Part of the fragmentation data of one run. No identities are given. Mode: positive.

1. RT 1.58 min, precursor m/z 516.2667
mass/charge;rel_int
217.119;100
201.122;69
141.097;33
229.117;28
300.152;19
169.094;17
243.140;17
288.155;16
401.126;16
161.046;15
215.092;13
98.001;13
188.944;13
282.138;13
171.990;12
232.784;12
344.180;12
395.180;12
143.051;12
324.091;12
228.026;12
240.092;12
254.079;12
349.386;12
178.035;12
184.098;12
228.140;12
247.075;12

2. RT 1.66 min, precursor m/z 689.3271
mass/charge;rel_int
428.213;100
429.213;34
234.112;17
332.168;14
453.012;12
491.205;11
331.162;11
105.888;11
147.076;11
286.136;11
299.082;10
397.408;10
517.075;10
128.108;10
587.145;10
423.013;10
316.093;10
339.093;10
157.103;9
432.183;9
262.116;9
349.091;9
396.996;9
123.045;9
287.141;9
424.003;9
527.231;9
217.105;9

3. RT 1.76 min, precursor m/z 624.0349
mass/charge;rel_int
622.029;100
540.005;15
477.987;7
558.017;6
455.987;4
624.037;4
393.969;3
475.991;3
413.976;3
541.007;2
289.940;2
415.970;2

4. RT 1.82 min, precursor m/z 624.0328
mass/charge;rel_int
622.029;100
540.007;16
477.988;8
558.017;6
393.970;5
455.988;4
541.010;3
475.990;3
331.951;3
624.033;3
413.977;2

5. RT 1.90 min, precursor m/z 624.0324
mass/charge;rel_int
622.029;100
540.006;14
477.990;7
558.013;5
475.995;5
455.987;4
393.968;4
413.976;3
415.972;3
624.037;2
289.942;2

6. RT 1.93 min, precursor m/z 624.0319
mass/charge;rel_int
622.029;100
540.005;16
477.988;6
558.015;5
475.994;4
455.988;4
393.970;4
413.976;3
331.953;3
624.035;2
289.944;2

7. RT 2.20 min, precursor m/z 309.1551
mass/charge;rel_int
275.088;100
181.049;55
129.025;34
260.063;32
225.073;31
151.038;27
144.068;23
123.041;19
104.105;18
280.118;18
227.073;16
259.024;16
286.139;14
258.093;14
174.129;13
139.036;13
146.034;13
168.048;13
212.045;13
180.112;13
183.111;12
203.073;12
231.064;12
124.030;11
226.073;11
271.097;11
135.055;11
163.038;11

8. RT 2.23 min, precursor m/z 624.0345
mass/charge;rel_int
622.028;100
540.005;15
477.986;5
558.014;5
475.992;5
393.970;4
455.986;4
415.971;3
541.006;2
331.953;2

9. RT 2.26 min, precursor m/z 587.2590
mass/charge;rel_int
231.096;100
144.065;99
186.077;97
204.085;77
126.054;70
344.180;64
229.154;56
168.065;46
138.054;42
203.101;36
127.038;29
366.141;18
145.069;18
345.188;16
230.158;15
116.068;15
232.101;15
96.047;13
459.244;13
140.068;11
150.056;11
136.077;11
188.078;11
143.070;10
98.060;10
127.056;10
391.179;9
332.104;9

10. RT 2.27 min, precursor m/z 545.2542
mass/charge;rel_int
229.155;100
545.260;31
127.087;24
230.071;22
187.107;21
212.102;21
230.159;20
247.106;19
311.140;18
299.105;18
138.060;16
188.068;16
176.073;15
297.111;15
228.943;15
377.259;15
379.215;15
231.079;15
149.032;15
147.078;14
309.124;14
328.252;14
155.097;14
162.052;14
210.130;14
139.048;14
189.141;14
202.120;14

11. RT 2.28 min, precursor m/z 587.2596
mass/charge;rel_int
231.098;100
204.085;99
186.076;88
126.055;76
144.065;67
138.055;61
344.181;41
116.069;26
168.066;25
229.154;24
203.102;23
232.099;17
201.118;12
187.077;11
366.133;11
459.248;10
231.135;10
245.116;10
345.183;9
108.051;9
233.107;9
145.068;9
96.046;9
122.057;9
127.037;9
461.265;8
98.059;8
127.056;8

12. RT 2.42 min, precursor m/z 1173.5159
mass/charge;rel_int
459.245;100
204.086;83
344.180;57
569.218;37
231.099;36
366.138;30
662.326;28
460.245;25
715.274;19
547.255;19
229.152;17
186.077;13
663.319;12
570.217;12
345.179;9
138.053;8
144.067;8
116.072;8
548.249;7
716.273;7
367.141;7
470.217;7
169.073;7
912.417;7
621.288;7
205.092;6
232.104;6
512.200;6

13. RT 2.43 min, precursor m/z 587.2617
mass/charge;rel_int
204.086;100
231.097;95
186.076;77
144.065;74
126.055;59
138.055;51
344.181;46
203.102;44
229.154;40
116.070;27
168.066;23
366.139;21
459.245;17
232.100;15
187.076;12
345.187;12
205.089;10
96.043;9
145.069;8
127.039;8
127.058;8
139.057;7
367.145;7
201.122;6
169.068;6
230.161;6
547.260;5
206.091;4

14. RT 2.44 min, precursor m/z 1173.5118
mass/charge;rel_int
204.086;100
459.244;75
344.180;66
229.155;44
366.139;34
547.258;28
569.221;27
231.097;24
186.074;21
126.056;20
662.324;18
205.087;15
116.073;15
715.280;11
460.241;10
232.098;9
663.328;7
345.189;7
168.066;7
144.066;6
203.104;6
605.296;6
570.208;6
138.052;6
367.144;6
621.294;5
461.251;5
716.287;5

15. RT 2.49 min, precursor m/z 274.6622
mass/charge;rel_int
136.076;100
129.102;88
170.061;24
222.125;21
119.048;20
231.118;18
98.077;17
213.132;15
145.028;15
240.131;15
130.069;14
130.101;14
188.071;12
247.149;12
229.108;11
148.109;11
149.035;11
244.109;11
99.982;11
118.065;11
129.127;11
91.057;10
103.054;10
120.080;10
147.042;10
212.989;10
125.037;10
234.130;10

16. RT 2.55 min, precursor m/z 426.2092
mass/charge;rel_int
244.164;100
237.124;92
217.082;63
136.074;60
245.167;55
181.060;39
147.111;38
130.085;35
144.059;30
245.072;29
175.119;27
342.165;26
199.075;26
218.084;26
226.155;26
154.046;24
215.137;23
343.240;23
184.065;23
148.076;22
261.162;22
197.127;22
182.040;20
240.117;20
202.097;19
138.058;19
195.090;19
201.074;19

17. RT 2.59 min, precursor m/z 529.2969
mass/charge;rel_int
187.108;100
212.103;72
201.122;57
286.136;46
173.091;37
297.193;35
155.081;34
143.119;29
229.120;25
230.111;25
315.198;20
316.206;20
157.097;20
491.223;18
144.059;17
175.086;16
112.110;16
229.176;15
129.101;15
244.162;15
159.074;15
253.167;14
523.218;14
136.077;14
188.108;14
167.083;14
251.138;14
137.049;13

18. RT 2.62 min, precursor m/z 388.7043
mass/charge;rel_int
255.145;100
120.080;87
141.065;77
159.077;49
175.118;48
158.092;39
272.171;37
129.065;34
113.070;33
256.139;32
170.092;32
198.087;31
269.124;31
184.103;30
383.198;27
121.085;26
344.185;24
226.117;24
312.217;23
150.089;22
241.129;22
180.076;22
212.104;20
216.096;20
110.073;19
245.127;19
279.099;19
116.068;17

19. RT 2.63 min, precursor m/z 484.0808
mass/charge;rel_int
206.066;100
238.038;68
162.075;58
271.023;56
124.088;41
135.054;41
133.030;26
160.061;26
147.088;24
140.085;23
151.056;21
482.313;21
192.034;20
195.050;20
156.073;19
126.055;18
349.076;18
159.021;17
368.256;17
148.060;16
109.027;15
193.051;15
194.050;15
138.039;15
191.079;15
117.043;14
146.042;14
271.103;14

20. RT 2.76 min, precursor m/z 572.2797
mass/charge;rel_int
156.077;100
110.071;52
572.279;28
145.060;17
227.106;15
120.080;14
216.100;13
260.099;13
159.108;13
356.201;12
259.105;12
213.122;11
323.203;11
160.038;11
481.246;11
187.109;11
255.140;11
157.075;10
183.117;10
256.138;10
530.269;10
138.064;10
332.157;10
341.182;10
371.197;10
384.189;10
116.071;9
266.138;9

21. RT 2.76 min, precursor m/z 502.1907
mass/charge;rel_int
502.191;100
148.061;59
130.052;37
220.121;30
229.152;30
382.170;29
187.106;29
201.123;25
137.076;24
237.092;22
173.093;22
149.063;20
213.123;19
155.081;19
217.114;19
327.165;19
189.087;18
440.150;18
110.072;18
396.196;17
200.053;16
139.043;16
208.087;15
297.119;15
153.026;15
142.017;15
126.037;15
64.889;14

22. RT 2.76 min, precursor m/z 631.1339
mass/charge;rel_int
286.030;100
253.052;49
221.077;42
301.114;40
499.089;37
124.086;33
144.065;29
288.033;29
254.060;26
229.120;26
178.089;24
127.084;24
152.069;23
138.053;23
340.188;23
143.118;22
330.147;22
151.034;19
388.139;19
628.201;18
337.061;17
350.148;17
120.082;17
232.117;17
47.899;16
399.245;16
98.060;16
127.037;16

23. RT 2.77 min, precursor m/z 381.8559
mass/charge;rel_int
110.071;100
156.076;88
120.081;32
127.048;20
287.150;19
199.107;19
244.165;18
112.087;18
255.145;17
117.065;17
237.134;16
145.060;16
227.102;15
160.042;15
221.126;14
173.127;14
143.080;11
114.038;11
172.072;10
341.215;10
273.118;10
133.029;9
355.208;8
155.043;8
157.077;8
338.181;7
103.054;7
217.060;7

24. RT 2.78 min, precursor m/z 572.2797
mass/charge;rel_int
156.075;100
110.071;74
255.141;32
481.237;24
172.071;19
273.120;15
162.057;15
268.113;14
198.068;14
287.154;14
144.064;13
157.076;13
227.100;13
192.061;12
221.122;12
342.144;12
299.093;12
326.177;11
271.149;11
241.066;11
399.138;11
169.107;11
416.189;11
462.186;10
248.124;10
260.103;10
340.192;10
383.206;10

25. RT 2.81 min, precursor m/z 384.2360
mass/charge;rel_int
156.076;100
110.071;76
244.164;70
173.129;48
341.217;48
120.081;31
160.043;26
136.075;24
147.112;22
129.100;21
112.085;20
215.140;20
157.134;19
199.107;18
186.089;16
117.064;16
227.103;16
200.115;16
287.152;16
173.092;15
217.120;13
155.081;13
172.074;13
338.189;13
313.207;12
254.167;12
116.073;12
180.116;12

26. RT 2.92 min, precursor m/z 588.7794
mass/charge;rel_int
187.107;100
160.041;45
454.228;42
300.121;40
171.078;32
357.174;21
143.083;20
244.129;20
231.101;19
268.128;18
311.104;17
456.209;17
438.199;16
387.193;15
341.148;15
165.103;15
155.079;14
229.118;14
159.090;14
127.085;14
397.166;13
390.174;13
144.072;13
228.133;13
136.075;12
154.062;11
126.057;11
358.176;11

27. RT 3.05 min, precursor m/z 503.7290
mass/charge;rel_int
201.123;100
203.101;75
229.116;49
260.104;26
101.070;24
167.081;23
230.135;19
156.102;19
202.124;16
343.145;16
185.092;16
231.095;16
357.175;15
157.100;15
230.117;15
214.100;14
272.124;14
212.127;13
183.111;12
215.082;12
141.104;11
277.191;11
232.110;11
159.113;11
204.105;10
171.106;10
229.156;10
104.050;10

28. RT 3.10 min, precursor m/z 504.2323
mass/charge;rel_int
136.075;100
201.123;29
110.074;28
235.144;20
212.129;19
120.078;17
203.097;15
160.046;14
481.211;14
137.081;14
279.072;12
305.189;11
375.183;11
157.094;10
239.112;10
138.075;10
245.104;10
213.087;10
255.143;10
325.218;10
157.066;10
173.126;10
364.124;10
464.200;10
167.084;9
198.084;9
175.120;9
286.135;9

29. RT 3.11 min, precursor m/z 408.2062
mass/charge;rel_int
110.071;100
187.107;36
221.103;30
120.084;24
160.042;23
136.075;22
353.195;22
193.109;19
146.059;19
138.091;18
129.098;17
239.113;16
381.186;15
194.109;15
250.170;13
98.096;13
164.073;13
166.099;13
130.046;12
265.091;12
278.133;12
267.107;12
107.049;12
156.082;12
179.092;12
188.104;12
196.086;12
238.126;11

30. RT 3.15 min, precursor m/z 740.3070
mass/charge;rel_int
260.087;100
159.076;54
446.151;50
187.070;33
559.232;27
341.106;21
331.126;20
145.061;19
428.138;19
313.114;19
201.122;18
432.135;17
531.242;17
373.167;16
541.218;16
242.077;15
136.074;14
138.055;14
345.172;14
342.170;13
227.136;13
296.173;13
410.125;13
274.103;12
327.164;12
447.151;12
247.041;11
256.086;11

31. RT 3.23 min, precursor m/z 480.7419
mass/charge;rel_int
215.140;100
129.102;46
159.090;45
230.127;26
306.124;26
132.080;23
162.055;20
277.117;17
136.077;17
116.070;16
187.085;16
99.054;15
134.060;14
305.115;13
216.141;12
160.041;12
170.061;11
258.122;11
315.170;10
171.110;10
160.073;10
231.130;9
453.204;9
171.077;9
357.198;9
259.123;9
139.087;8
256.088;8

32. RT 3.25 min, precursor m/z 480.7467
mass/charge;rel_int
215.141;100
129.103;25
187.087;25
159.092;24
230.129;23
277.119;20
170.061;17
162.056;16
132.082;15
315.172;14
130.067;11
171.112;11
258.123;11
305.116;11
306.125;10
216.142;10
298.157;9
136.078;8
116.074;8
153.102;8
134.060;8
169.132;8
457.262;7
208.108;7
99.055;7
160.045;7
188.096;7
169.076;7

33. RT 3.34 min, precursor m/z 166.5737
mass/charge;rel_int
136.056;100
148.055;72
163.066;71
155.060;59
135.047;29
128.050;27
161.026;27
116.050;26
132.024;20
133.032;18
109.044;17
134.039;17
147.046;16
164.069;14
107.029;12
160.044;12
161.049;11
149.058;10
137.057;9
117.052;8
134.058;7
129.044;7
154.064;7
144.054;7
108.036;7
156.062;7
158.041;6
160.019;6

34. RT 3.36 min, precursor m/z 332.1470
mass/charge;rel_int
245.110;100
314.132;98
332.142;71
231.058;63
288.152;55
204.070;33
205.077;24
203.063;24
315.133;23
231.093;18
246.112;15
268.144;12
232.060;11
289.154;10
191.062;9
189.046;7
294.124;6
286.135;6
217.078;5
232.095;4
218.085;4
176.074;4
219.092;4
227.103;4
136.056;3
189.083;3
229.078;3
273.090;3

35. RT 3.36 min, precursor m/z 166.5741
mass/charge;rel_int
136.056;100
163.066;89
148.055;81
155.060;60
135.047;45
128.049;36
116.049;36
161.026;27
109.044;26
132.024;23
133.033;21
149.056;14
156.063;12
161.049;12
134.039;12
154.066;12
129.045;9
158.038;9
147.047;9
107.028;9
137.059;9
160.044;8
159.047;8
148.023;7
121.045;7
146.037;7
164.069;6
114.035;6

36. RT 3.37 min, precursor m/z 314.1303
mass/charge;rel_int
231.056;100
314.129;32
232.058;24
110.070;10
157.131;10
207.113;9
133.059;8
274.090;8
136.074;7
120.080;7
189.075;7
312.127;6
235.037;6
249.063;6
117.071;6
211.155;6
113.069;6
227.092;6
224.043;6
99.009;5
266.080;5
303.143;5
196.042;5
221.102;5
266.119;5
119.048;5
158.098;5
226.041;5

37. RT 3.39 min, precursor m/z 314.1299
mass/charge;rel_int
231.055;100
314.130;16
232.058;12
110.068;6
180.081;5
188.079;5
175.058;5
156.079;5
192.079;5
218.045;5
167.060;5
201.121;5
225.052;4
203.140;4
118.065;4
201.081;4
270.067;4
274.097;4
240.106;4
150.061;4
195.132;4
225.085;4
228.110;4
143.097;4
148.074;4
215.140;4
170.071;4
227.118;4

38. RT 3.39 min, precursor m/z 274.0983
mass/charge;rel_int
231.055;100
274.096;64
136.055;30
163.064;27
135.045;25
170.095;24
232.061;24
175.068;24
164.070;23
228.098;21
207.105;21
146.101;18
203.058;17
174.059;17
213.021;16
236.096;15
128.054;15
170.959;14
251.090;14
161.107;14
167.077;14
173.055;14
202.018;14
132.062;14
148.055;14
155.007;14
195.145;14
230.057;14

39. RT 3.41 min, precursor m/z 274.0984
mass/charge;rel_int
231.054;100
274.099;40
175.064;25
232.059;21
103.052;21
136.053;19
161.031;19
163.069;17
200.116;17
167.070;17
120.083;16
148.055;16
245.070;15
261.052;15
174.840;14
227.175;14
166.086;14
128.058;14
203.066;13
161.065;13
188.016;13
116.051;13
195.080;13
110.997;12
124.075;12
131.093;12
174.053;12
203.137;12

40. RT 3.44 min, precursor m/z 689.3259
mass/charge;rel_int
428.213;100
429.216;29
331.159;21
234.121;13
359.169;11
282.144;10
120.080;6
300.152;5
355.124;5
263.124;4
411.188;4
147.075;4
262.116;4
354.124;4
689.321;4
313.142;4
187.108;3
130.055;3
185.087;3
410.209;3
175.086;3
383.200;3
195.112;3
282.175;3
314.137;3
186.080;3
341.162;3
296.120;3

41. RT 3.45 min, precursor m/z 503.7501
mass/charge;rel_int
227.102;100
199.106;69
500.281;67
120.080;64
117.066;57
145.060;57
201.120;56
344.183;55
229.121;55
287.153;52
259.103;52
216.092;51
130.065;49
188.103;48
332.140;48
228.108;42
501.277;37
160.039;35
199.071;33
186.093;32
231.101;32
326.169;32
400.198;31
143.082;30
254.166;30
288.151;29
304.176;27
113.088;27

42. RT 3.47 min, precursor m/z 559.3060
mass/charge;rel_int
300.156;100
157.134;100
185.126;93
244.090;88
216.097;59
299.170;55
243.133;49
203.102;48
120.082;38
301.156;37
199.070;35
339.163;32
228.134;31
165.101;30
240.103;30
175.122;29
169.096;28
226.081;27
126.054;26
312.153;26
288.155;25
276.132;24
436.227;23
332.138;23
375.190;22
447.193;22
183.112;22
314.147;21

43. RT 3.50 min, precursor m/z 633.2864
mass/charge;rel_int
159.090;100
171.112;95
317.112;86
334.139;67
143.118;55
298.116;45
300.156;42
288.135;31
157.062;29
148.059;27
270.120;24
316.129;21
173.096;20
187.109;18
445.172;17
130.048;17
130.065;16
299.116;15
335.141;15
301.156;15
271.125;15
215.143;14
187.072;14
102.055;13
136.079;12
332.137;12
183.149;11
160.089;11

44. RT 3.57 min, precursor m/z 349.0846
mass/charge;rel_int
330.101;100
247.025;63
188.143;52
332.097;43
187.146;34
234.149;34
198.131;33
160.039;30
249.023;28
331.099;25
255.046;25
248.032;24
143.125;23
104.106;23
226.085;22
172.078;22
207.114;21
203.088;21
238.085;21
227.084;20
197.126;19
286.082;19
142.122;19
133.104;18
333.135;18
254.111;17
114.040;17
194.135;17

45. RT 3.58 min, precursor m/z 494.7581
mass/charge;rel_int
173.128;100
201.122;26
227.101;24
355.160;17
124.039;13
199.108;13
373.101;13
174.132;12
159.091;11
333.191;10
287.149;9
147.113;9
444.226;9
270.121;8
153.102;7
244.126;7
443.235;7
213.121;7
344.175;6
328.150;6
130.086;6
302.174;5
461.249;5
128.106;5
170.059;5
129.101;5
120.081;5
349.078;5

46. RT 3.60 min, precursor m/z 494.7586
mass/charge;rel_int
173.128;100
201.121;30
159.091;24
227.101;23
355.160;22
333.190;18
199.108;15
124.041;14
373.102;14
174.130;13
130.088;11
344.179;10
288.173;10
181.096;9
443.239;8
171.114;8
125.040;8
297.136;8
444.226;8
129.103;7
160.042;7
152.112;7
329.159;7
244.129;7
298.154;7
130.064;6
207.111;6
316.164;6

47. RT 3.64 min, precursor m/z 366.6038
mass/charge;rel_int
160.042;100
114.037;61
189.064;43
346.119;42
122.063;33
134.058;32
364.129;30
275.068;30
162.055;29
187.104;27
148.074;25
217.058;25
177.053;24
116.068;23
269.189;23
288.119;23
180.065;22
190.045;22
148.035;22
349.083;22
128.052;22
272.099;21
121.031;20
197.036;20
234.024;20
226.095;20
145.097;20
146.060;19

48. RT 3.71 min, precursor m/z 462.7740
mass/charge;rel_int
344.104;100
326.092;94
447.112;76
185.164;42
199.109;40
227.101;40
378.084;40
448.117;33
327.094;30
324.156;29
160.043;27
337.191;25
243.137;24
132.103;24
129.101;24
316.104;22
229.150;20
285.059;20
156.074;20
254.149;19
358.193;18
102.054;17
360.080;17
262.118;15
120.081;15
355.201;15
275.085;15
424.258;15

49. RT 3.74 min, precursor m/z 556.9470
mass/charge;rel_int
156.076;100
185.163;63
213.161;49
110.070;45
129.101;38
331.161;27
216.134;26
428.213;24
120.080;21
131.084;19
228.132;19
400.145;18
267.108;17
157.095;16
214.162;16
249.098;16
221.102;15
246.108;14
226.153;14
245.116;14
256.097;14
157.081;14
429.219;13
199.108;13
286.144;13
287.149;13
111.076;13
268.108;12

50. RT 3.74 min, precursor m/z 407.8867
mass/charge;rel_int
201.123;100
157.134;50
136.077;35
129.103;31
156.100;28
175.120;27
251.101;24
240.134;17
159.094;16
183.114;16
226.116;16
257.161;15
229.118;15
274.188;13
247.070;13
272.124;13
195.113;13
146.059;13
285.123;12
203.088;11
248.078;10
258.142;10
373.179;10
166.084;10
202.127;10
102.054;10
229.094;10
110.071;10

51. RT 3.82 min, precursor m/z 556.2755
mass/charge;rel_int
221.129;100
120.080;78
129.100;65
475.249;59
339.171;51
170.064;49
215.138;48
160.041;44
159.089;41
183.157;40
245.115;35
222.131;34
457.248;34
229.155;33
539.146;33
203.076;32
176.104;32
211.139;32
101.070;31
476.252;31
378.203;31
183.108;30
188.103;30
556.279;30
155.077;27
130.063;26
260.139;26
173.127;26

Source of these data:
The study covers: Homo sapiens, Rattus norvegicus
Instrument: maXis
Preparation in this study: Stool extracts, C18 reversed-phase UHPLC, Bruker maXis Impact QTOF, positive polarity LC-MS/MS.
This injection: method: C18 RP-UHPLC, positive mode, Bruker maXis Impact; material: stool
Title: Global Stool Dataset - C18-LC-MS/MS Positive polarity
